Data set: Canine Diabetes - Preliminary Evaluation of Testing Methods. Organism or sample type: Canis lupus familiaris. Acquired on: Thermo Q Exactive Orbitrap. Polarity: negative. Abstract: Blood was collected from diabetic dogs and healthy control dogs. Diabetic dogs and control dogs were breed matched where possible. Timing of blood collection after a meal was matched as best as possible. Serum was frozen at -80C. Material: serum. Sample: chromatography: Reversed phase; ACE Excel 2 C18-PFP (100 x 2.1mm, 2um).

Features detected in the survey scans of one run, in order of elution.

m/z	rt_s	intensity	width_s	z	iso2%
117.0201	875	5.5e4	4	-	-
337.2050	875	5.1e4	10	-	-
159.0675	875	4.6e4	8	-	-
104.0251	875	4.0e4	3	-	-
122.0360	876	1.5e5	6	-	-
163.0625	876	1.5e5	6	-	-
203.9393	876	1.2e5	11	-	-
132.0566	876	1.1e5	4	-	-
157.0518	876	1.0e5	9	-	-
205.9372	876	9.7e4	11	-	-
148.0517	876	8.9e4	4	-	-
121.0520	876	8.2e4	14	-	-
107.0250	876	7.6e4	11	-	-
171.0675	876	6.9e4	6	-	-
149.0467	876	5.7e4	11	-	-
108.0202	876	5.5e4	5	-	-
626.3221	876	5.4e4	11	-	-
704.3356	876	4.6e4	15	-	-
194.9736	876	4.6e4	8	-	-
147.0674	876	4.3e4	11	-	-
150.0671	876	4.2e4	7	-	-
125.0357	876	3.9e4	6	-	-
198.0784	876	3.9e4	7	-	-
186.0783	876	3.7e4	7	-	-
172.0629	876	3.7e4	9	-	-
264.8366	877	1.1e5	3	-	-
262.8396	877	6.8e4	3	-	-
266.8337	877	6.4e4	3	-	-
638.3557	877	5.2e4	10	-	-
191.0575	877	4.6e4	4	-	-
196.0251	878	1.1e5	6	-	-
638.2980	878	1.1e5	8	1	-
125.8999	878	7.8e4	8	-	-
130.9363	878	6.2e4	9	-	-
585.3529	878	5.8e4	7	-	-
92.0828	878	4.9e4	3	-	-
103.9368	878	4.8e4	5	-	-
669.2873	878	3.9e4	5	-	-
508.3344	879	3.3e5	8	1	-
174.9259	879	9.7e4	10	-	-
